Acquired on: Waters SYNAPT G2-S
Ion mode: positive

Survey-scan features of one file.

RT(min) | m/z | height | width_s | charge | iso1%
15.15 | 719.559 | 8.1e3 | 17 | - | -
15.15 | 629.584 | 6.5e3 | 32 | - | -
15.15 | 631.392 | 6.0e3 | 104 | - | -
15.15 | 718.664 | 5.0e3 | 14 | - | -
15.18 | 944.741 | 1.3e4 | 25 | 1 | 74
15.18 | 883.681 | 1.1e4 | 36 | 1 | 60
15.18 | 861.674 | 8.3e3 | 21 | - | -
15.18 | 965.671 | 7.2e3 | 9 | - | -
15.23 | 778.658 | 1.4e4 | 100 | - | -
15.23 | 944.862 | 1.1e4 | 13 | 1 | 74
15.23 | 675.590 | 7.6e3 | 13 | - | -
15.23 | 793.632 | 7.1e3 | 15 | - | -
15.23 | 608.603 | 5.5e3 | 11 | - | -
15.26 | 1081.307 | 1.4e4 | 8 | - | -
15.26 | 859.678 | 1.4e4 | 53 | - | -
15.26 | 833.649 | 1.4e4 | 43 | - | -
15.26 | 921.746 | 1.0e4 | 19 | 1 | 77
15.26 | 803.615 | 9.1e3 | 32 | - | -
15.26 | 367.142 | 5.1e3 | 17 | - | -
15.30 | 800.535 | 1.5e4 | 91 | 1 | 69
15.30 | 849.623 | 1.2e4 | 23 | - | -
15.30 | 666.675 | 9.0e3 | 15 | - | -
15.30 | 914.786 | 7.8e3 | 22 | - | -
15.30 | 692.616 | 5.3e3 | 19 | - | -
15.33 | 893.722 | 1.4e4 | 30 | 1 | 54
15.33 | 936.821 | 1.4e4 | 14 | - | -
15.33 | 710.701 | 1.2e4 | 16 | - | -
15.33 | 941.779 | 1.2e4 | 25 | - | -
15.33 | 701.605 | 9.4e3 | 14 | - | -
15.33 | 871.679 | 9.3e3 | 43 | 1 | 65
15.33 | 909.695 | 7.7e3 | 21 | - | -
15.33 | 770.696 | 7.5e3 | 8 | - | -
15.33 | 700.656 | 6.9e3 | 10 | - | -
15.33 | 678.673 | 6.3e3 | 12 | - | -
15.36 | 885.695 | 1.5e4 | 43 | 1 | 62
15.36 | 740.713 | 1.5e4 | 14 | - | -
15.36 | 876.764 | 1.4e4 | 34 | 1 | 60
15.36 | 650.644 | 1.1e4 | 24 | - | -
15.36 | 919.734 | 1.1e4 | 43 | 1 | 71
15.36 | 696.649 | 9.4e3 | 23 | - | -
15.36 | 730.704 | 9.1e3 | 10 | - | -
15.36 | 690.675 | 8.8e3 | 21 | - | -
15.36 | 958.757 | 8.4e3 | 10 | - | -
15.36 | 809.705 | 7.9e3 | 60 | - | -
15.36 | 935.711 | 7.7e3 | 19 | - | -
15.36 | 687.630 | 7.0e3 | 12 | - | -
15.36 | 255.232 | 6.1e3 | 25 | - | -
15.36 | 748.717 | 6.1e3 | 10 | - | -
15.40 | 972.771 | 1.4e4 | 19 | 1 | 72
15.40 | 439.378 | 1.3e4 | 19 | - | -
15.40 | 913.666 | 1.2e4 | 132 | 1 | 65
15.40 | 897.695 | 9.3e3 | 26 | - | -
15.40 | 607.601 | 9.0e3 | 47 | - | -
15.40 | 488.358 | 6.9e3 | 155 | - | -
15.40 | 915.789 | 6.2e3 | 10 | - | -
15.40 | 444.335 | 5.9e3 | 60 | - | -
15.43 | 892.740 | 1.4e4 | 15 | - | -
15.43 | 889.766 | 1.0e4 | 34 | - | -
15.43 | 807.647 | 9.2e3 | 13 | - | -
15.43 | 217.105 | 5.7e3 | 15 | - | -
15.47 | 814.695 | 1.2e4 | 17 | - | -
15.47 | 559.544 | 1.2e4 | 27 | - | -
15.47 | 633.618 | 1.1e4 | 36 | 1 | 52
15.47 | 367.335 | 1.1e4 | 121 | - | -
15.47 | 881.720 | 1.0e4 | 36 | - | -
15.47 | 1052.840 | 1.0e4 | 19 | - | -
15.47 | 689.606 | 8.3e3 | 8 | - | -
15.47 | 883.777 | 8.3e3 | 19 | - | -
15.47 | 621.616 | 7.8e3 | 27 | - | -
15.47 | 465.394 | 7.0e3 | 8 | - | -
15.47 | 264.268 | 6.1e3 | 15 | - | -
15.47 | 227.201 | 5.9e3 | 108 | - | -
15.50 | 946.878 | 1.5e4 | 15 | - | -
15.50 | 774.732 | 1.3e4 | 13 | - | -
15.50 | 788.611 | 9.2e3 | 9 | - | -
15.50 | 427.305 | 5.7e3 | 43 | - | -
15.50 | 432.280 | 5.5e3 | 28 | - | -
15.55 | 732.722 | 1.1e4 | 11 | - | -
15.55 | 664.660 | 7.5e3 | 9 | - | -
15.55 | 287.237 | 5.7e3 | 91 | - | -
15.58 | 937.729 | 9.5e3 | 34 | - | -
15.58 | 1153.902 | 8.6e3 | 19 | - | -
15.58 | 911.716 | 8.2e3 | 32 | - | -
15.58 | 744.722 | 8.0e3 | 11 | - | -
15.58 | 1002.714 | 6.5e3 | 40 | - | -
15.58 | 140.118 | 6.0e3 | 38 | - | -
15.62 | 878.780 | 1.4e4 | 60 | 1 | 62
15.62 | 704.690 | 1.3e4 | 21 | 1 | 56
15.62 | 674.680 | 9.3e3 | 13 | - | -
15.62 | 439.414 | 8.8e3 | 38 | - | -
15.62 | 585.561 | 8.2e3 | 13 | - | -
15.62 | 479.409 | 7.7e3 | 32 | - | -
15.62 | 137.107 | 6.8e3 | 155 | - | -
15.65 | 1051.837 | 1.5e4 | 25 | - | -
15.65 | 887.712 | 1.2e4 | 51 | - | -
15.65 | 939.697 | 7.6e3 | 87 | - | -
15.65 | 361.366 | 5.8e3 | 28 | - | -
15.68 | 547.545 | 1.5e4 | 19 | 1 | 45
15.68 | 873.751 | 1.0e4 | 24 | - | -
15.68 | 904.795 | 9.5e3 | 24 | - | -
